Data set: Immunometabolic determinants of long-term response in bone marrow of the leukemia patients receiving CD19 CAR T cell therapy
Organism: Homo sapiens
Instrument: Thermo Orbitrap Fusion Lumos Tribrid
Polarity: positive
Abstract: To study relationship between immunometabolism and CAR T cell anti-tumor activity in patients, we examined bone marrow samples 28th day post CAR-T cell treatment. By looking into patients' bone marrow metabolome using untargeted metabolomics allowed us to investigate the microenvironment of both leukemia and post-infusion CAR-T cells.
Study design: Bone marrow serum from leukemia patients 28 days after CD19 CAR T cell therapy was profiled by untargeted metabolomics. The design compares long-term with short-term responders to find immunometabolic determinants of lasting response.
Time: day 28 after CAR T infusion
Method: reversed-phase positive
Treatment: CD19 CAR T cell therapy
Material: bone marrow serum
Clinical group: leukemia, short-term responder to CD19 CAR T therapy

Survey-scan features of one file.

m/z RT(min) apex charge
694.479 10.01 1.0e6 -
265.253 10.01 8.6e5 -
644.495 10.02 5.7e6 1
607.932 10.02 3.2e6 -
543.722 10.02 2.5e6 3
158.986 10.02 1.3e6 -
558.731 10.03 2.4e6 3
599.418 10.03 9.2e5 2
490.858 10.04 3.2e6 2
807.067 10.04 2.8e6 -
585.919 10.04 2.7e6 2
501.849 10.04 1.8e6 2
829.080 10.04 1.8e6 -
703.493 10.04 1.5e6 -
622.439 10.04 1.0e6 -
670.802 10.04 9.5e5 -
522.889 10.04 9.2e5 -
484.254 10.05 6.4e6 1
512.285 10.05 2.6e6 -
395.206 10.05 2.2e6 -
621.770 10.05 2.0e6 3
617.950 10.05 1.5e6 -
489.210 10.05 1.1e6 -
236.948 10.05 9.2e5 -
312.634 10.05 9.2e5 -
980.708 10.06 4.2e6 1
399.251 10.06 2.6e6 -
529.046 10.06 2.3e6 3
680.979 10.06 2.1e6 2
607.095 10.06 1.9e6 3
596.910 10.06 1.7e6 2
454.293 10.06 1.6e6 -
577.405 10.06 1.0e6 -
839.570 10.06 9.8e5 -
795.544 10.06 9.1e5 -
784.551 10.07 3.7e6 2
194.603 10.07 2.2e6 -
100.014 10.07 2.1e6 -
195.102 10.07 2.0e6 -
247.227 10.07 2.0e6 -
592.420 10.07 1.9e6 -
396.332 10.07 1.7e6 -
112.520 10.07 1.3e6 -
672.464 10.07 1.1e6 2
329.209 10.07 1.0e6 -
151.096 10.08 3.1e6 -
207.017 10.08 1.9e6 -
1126.802 10.08 9.4e5 1
650.452 10.08 8.9e5 2
514.705 10.08 8.4e5 -
355.284 10.09 3.3e6 -
880.114 10.09 1.2e6 -
764.043 10.09 1.1e6 -
479.836 10.09 1.0e6 -
507.146 10.09 9.4e5 -
555.392 10.09 8.7e5 -
620.428 10.09 8.5e5 -
468.845 10.09 2.7e6 2
508.144 10.09 1.4e6 -
762.539 10.10 6.0e6 1
115.964 10.10 4.9e6 -
936.682 10.10 4.9e6 1
380.168 10.10 1.8e6 -
592.754 10.10 1.7e6 3
577.744 10.10 1.7e6 3
362.157 10.10 1.5e6 -
574.897 10.10 1.5e6 2
284.911 10.10 1.4e6 -
691.970 10.10 1.3e6 2
350.157 10.10 1.3e6 -
754.025 10.10 9.0e5 2
281.117 10.10 8.6e5 -
563.905 10.11 3.4e6 2
600.468 10.11 2.7e6 1
658.966 10.11 2.0e6 2
669.957 10.11 1.7e6 2
269.248 10.11 1.3e6 -
656.127 10.11 9.7e5 -
746.562 10.12 6.2e6 1
857.598 10.12 1.6e6 2
184.073 10.12 1.3e6 -
542.322 10.12 9.0e5 -
741.027 10.13 5.6e6 2
368.425 10.13 1.8e6 -
641.118 10.13 1.5e6 3
542.394 10.13 1.5e6 2
647.943 10.13 1.5e6 -
279.159 10.13 1.4e6 -
763.040 10.14 4.5e6 -
149.023 10.14 2.2e6 -
636.953 10.14 2.0e6 2
835.585 10.14 1.5e6 -
730.538 10.14 1.1e6 -
628.437 10.14 9.6e5 -
723.499 10.14 9.5e5 -
566.321 10.15 3.1e6 1
446.832 10.15 1.5e6 2
655.793 10.15 1.1e6 -
675.718 10.15 1.1e6 -
560.799 10.15 9.4e5 -
749.185 10.15 8.7e5 -
601.258 10.16 2.7e6 1
600.260 10.16 1.7e6 -
614.939 10.16 1.7e6 -
552.883 10.16 1.5e6 2
709.999 10.16 1.2e6 2
648.446 10.16 1.2e6 -
732.013 10.16 9.9e5 -
892.656 10.17 5.6e6 1
624.456 10.17 2.8e6 -
541.892 10.17 2.8e6 -
455.345 10.17 2.7e6 2
572.799 10.17 2.0e6 2
626.439 10.17 2.0e6 3
124.087 10.17 1.8e6 -
1082.775 10.17 1.6e6 1
836.086 10.17 1.4e6 2
352.594 10.17 1.2e6 -
572.300 10.17 1.1e6 -
705.487 10.17 1.0e6 -
563.069 10.18 2.1e6 3
814.074 10.18 2.0e6 2
366.321 10.18 1.7e6 -
548.728 10.18 1.7e6 -
352.095 10.18 1.1e6 -
678.465 10.18 1.0e6 -
371.277 10.18 8.9e5 -
542.718 10.18 8.3e5 -
327.251 10.19 4.9e6 1
350.326 10.19 4.9e6 1
349.295 10.19 1.8e6 -
261.242 10.19 1.3e6 -
615.441 10.19 1.3e6 2
606.426 10.19 9.3e5 -
276.623 10.20 2.3e6 -
276.123 10.20 1.9e6 -
530.870 10.20 1.2e6 2
511.211 10.20 1.2e6 -
828.611 10.20 9.9e5 -
726.752 10.20 9.5e5 -
556.441 10.20 8.5e5 -
115.964 10.21 4.4e6 -
355.284 10.21 4.3e6 -
395.277 10.21 1.8e6 -
611.767 10.21 1.6e6 3
625.930 10.21 1.2e6 -
313.274 10.21 1.2e6 -
777.233 10.21 1.1e6 -
101.012 10.21 1.1e6 -
738.513 10.21 1.1e6 -
624.957 10.21 8.3e5 -
702.536 10.22 4.1e6 1
480.308 10.22 3.6e6 -
813.572 10.22 2.1e6 -
548.393 10.22 1.9e6 -
1038.750 10.22 1.8e6 1
533.718 10.22 1.4e6 3
339.289 10.22 1.2e6 -
698.977 10.22 9.5e5 -
675.140 10.22 9.4e5 -
791.559 10.23 3.4e6 2
124.087 10.23 1.9e6 -
687.986 10.23 1.1e6 2
660.800 10.23 9.8e5 3
726.497 10.23 8.8e5 -
690.229 10.23 8.4e5 -
519.879 10.24 2.0e6 -
116.972 10.24 9.1e5 -
679.472 10.24 8.2e5 -
848.630 10.25 6.2e6 1
178.289 10.25 3.9e6 -
529.395 10.25 2.3e6 -
592.926 10.25 1.5e6 2
597.092 10.25 1.5e6 3
143.981 10.25 1.4e6 -
693.478 10.25 1.2e6 -
603.917 10.25 1.1e6 2
699.479 10.25 8.8e5 -
645.790 10.25 8.3e5 3
769.547 10.25 3.2e6 2
994.723 10.25 2.2e6 -
776.232 10.25 1.5e6 -
727.002 10.25 1.1e6 -
508.857 10.25 9.7e5 -
752.518 10.25 9.6e5 -
675.489 10.26 2.2e6 -
124.087 10.26 2.1e6 -
497.866 10.26 2.1e6 2
117.959 10.26 1.9e6 -
786.598 10.26 1.3e6 -
506.881 10.27 3.6e6 2
395.277 10.27 2.9e6 -
113.017 10.27 2.8e6 -
582.751 10.27 1.7e6 -
665.973 10.27 1.2e6 -
725.188 10.27 9.6e5 -
337.274 10.27 8.6e5 -
355.284 10.28 4.6e6 -
995.727 10.28 1.2e6 -
715.745 10.28 1.0e6 -
675.991 10.28 8.3e5 -
758.569 10.29 5.9e6 1
808.465 10.29 4.3e6 2
780.553 10.29 3.8e6 1
807.965 10.29 2.3e6 -
675.543 10.29 1.9e6 -
756.553 10.29 1.8e6 -
570.913 10.29 1.7e6 2
287.634 10.29 1.4e6 -
813.684 10.29 1.1e6 -
567.740 10.29 1.1e6 -
694.486 10.29 1.1e6 -
261.242 10.29 9.7e5 -
335.081 10.29 8.9e5 -
804.603 10.30 3.4e6 1
784.583 10.30 2.9e6 1
340.594 10.30 2.6e6 2
101.509 10.30 2.5e6 -
577.758 10.30 2.4e6 -
339.596 10.30 1.7e6 -
184.073 10.30 1.6e6 -
1068.130 10.30 1.5e6 2
622.265 10.30 1.5e6 1
658.510 10.30 1.5e6 -
339.158 10.30 1.1e6 -
842.593 10.30 1.0e6 -
800.580 10.30 9.9e5 -
483.248 10.30 9.7e5 -
772.527 10.30 9.6e5 -
338.166 10.30 9.0e5 -
778.231 10.30 8.8e5 -
529.789 10.30 8.6e5 -
747.533 10.31 3.4e6 2
576.759 10.31 2.1e6 -
502.330 10.31 1.7e6 1
101.012 10.31 1.5e6 -
240.100 10.31 1.4e6 -
613.234 10.31 1.1e6 -
562.399 10.31 9.1e5 -
645.789 10.31 8.4e5 -
484.366 10.32 3.1e6 2
950.697 10.32 2.8e6 1
340.095 10.32 2.7e6 -
568.075 10.32 1.2e6 -
290.630 10.32 1.2e6 -
810.555 10.32 1.0e6 -
475.853 10.32 1.0e6 -
726.187 10.32 9.5e5 -
652.474 10.33 6.1e6 2
530.324 10.33 4.3e6 1
178.287 10.33 3.0e6 -
553.400 10.33 1.0e6 -
811.603 10.33 9.1e5 -
807.571 10.34 3.8e6 1
782.568 10.34 3.6e6 -
643.961 10.34 1.5e6 -
820.580 10.34 1.2e6 2
616.773 10.34 1.0e6 -
757.557 10.34 8.5e5 -
557.413 10.35 5.4e6 2
227.201 10.35 3.5e6 -
269.117 10.35 2.7e6 2
339.289 10.35 2.2e6 -
537.227 10.35 1.9e6 -
528.784 10.35 1.8e6 2
268.618 10.35 1.7e6 -
528.283 10.35 1.3e6 -
355.246 10.35 1.3e6 -
536.228 10.35 1.2e6 -
693.732 10.35 1.1e6 -
999.638 10.35 1.0e6 -
705.477 10.35 9.4e5 -
719.492 10.35 8.1e5 -
124.087 10.36 2.6e6 -
548.900 10.36 1.3e6 2
678.474 10.36 1.1e6 1
559.891 10.36 8.9e5 -
476.355 10.36 8.6e5 -
631.114 10.36 8.4e5 -
601.763 10.36 8.3e5 -
102.509 10.36 8.2e5 -
255.084 10.37 2.9e6 -
553.065 10.37 1.3e6 -
725.521 10.38 3.9e6 2
550.316 10.38 1.1e6 -
634.450 10.38 1.1e6 -
760.583 10.39 5.0e6 1
630.460 10.39 4.7e6 2
115.964 10.39 4.2e6 -
550.815 10.39 1.6e6 2
810.600 10.39 1.4e6 -
590.426 10.39 1.3e6 -
602.098 10.39 1.3e6 -
622.448 10.39 9.0e5 -
178.290 10.40 2.6e6 -
715.493 10.40 8.9e5 -
538.389 10.40 8.2e5 -
798.566 10.41 1.5e6 2
546.400 10.41 1.1e6 -
526.887 10.41 8.5e5 -
140.991 10.42 1.1e6 -
906.671 10.42 1.6e6 1
502.374 10.42 8.7e5 -
703.507 10.43 3.0e6 2
438.298 10.44 5.7e6 1
228.232 10.44 3.5e6 -
535.400 10.44 3.4e6 2
114.017 10.44 1.1e6 -
311.662 10.45 5.1e6 -
608.447 10.45 3.8e6 2
123.080 10.45 3.7e6 -
311.163 10.45 2.6e6 -
776.554 10.45 2.1e6 2
552.831 10.45 1.3e6 2
701.882 10.45 1.1e6 -
628.296 10.45 1.0e6 -
755.771 10.45 9.3e5 -
363.123 10.45 9.1e5 -
650.796 10.45 8.4e5 -
681.494 10.46 3.5e6 2
403.136 10.46 1.1e6 -
380.300 10.46 9.0e5 -
221.616 10.46 8.9e5 -
626.296 10.46 8.9e5 -
862.645 10.47 1.4e6 -
746.507 10.47 1.1e6 -
609.450 10.47 1.0e6 -
646.450 10.47 9.3e5 -
714.990 10.47 9.2e5 -
101.509 10.48 2.8e6 -
627.294 10.48 1.5e6 -
710.485 10.48 1.1e6 -
729.498 10.48 9.8e5 -
113.017 10.49 3.1e6 -
754.540 10.49 2.2e6 2
334.912 10.49 2.1e6 -
312.162 10.49 1.8e6 -
778.033 10.49 1.3e6 -
733.760 10.49 1.2e6 2
757.518 10.49 1.1e6 -
101.012 10.49 1.1e6 -
333.914 10.49 9.8e5 -
332.207 10.49 9.4e5 -
760.519 10.49 8.8e5 -
552.331 10.49 8.6e5 -
586.434 10.50 3.2e6 1
124.087 10.50 2.5e6 -
513.387 10.50 2.5e6 2
320.168 10.50 2.0e6 -
112.021 10.50 1.9e6 -
789.539 10.50 1.1e6 -
660.712 10.50 9.9e5 -
577.921 10.50 9.7e5 -
581.290 10.50 9.5e5 -
692.978 10.50 9.3e5 -
704.887 10.50 8.9e5 -
294.883 10.50 8.3e5 -
659.481 10.51 2.4e6 2
644.494 10.51 1.1e6 -
684.473 10.51 1.1e6 -
713.892 10.51 9.0e5 -
600.468 10.52 1.5e6 -
675.468 10.52 1.4e6 -
717.159 10.52 1.1e6 -
731.500 10.52 8.4e5 -
124.087 10.53 4.6e6 -
586.936 10.53 2.0e6 2
556.442 10.53 1.4e6 -
732.529 10.53 1.2e6 -
765.521 10.53 1.2e6 -
760.724 10.53 1.2e6 -
751.716 10.54 1.2e6 -
657.858 10.54 8.7e5 -
416.264 10.54 8.4e5 -
228.232 10.55 4.3e6 -
115.964 10.55 3.6e6 -
100.014 10.55 2.5e6 -
491.374 10.55 1.2e6 -
649.454 10.55 1.0e6 -
221.616 10.56 5.8e6 -
505.082 10.56 5.8e6 -
441.772 10.56 4.3e6 2
331.213 10.56 3.8e6 -
222.115 10.56 3.0e6 -
211.206 10.56 2.8e6 -
190.001 10.56 2.4e6 -
285.243 10.56 2.1e6 -
733.030 10.56 1.2e6 -
440.256 10.56 1.1e6 -
685.305 10.56 9.5e5 -
788.038 10.56 9.1e5 -
564.421 10.56 1.9e6 2
465.357 10.56 1.1e6 -
770.283 10.56 9.1e5 -
468.389 10.57 1.6e6 -
678.471 10.57 1.3e6 -
725.301 10.57 1.0e6 -
795.800 10.57 1.0e6 -
742.911 10.57 1.0e6 -
397.331 10.57 9.8e5 -
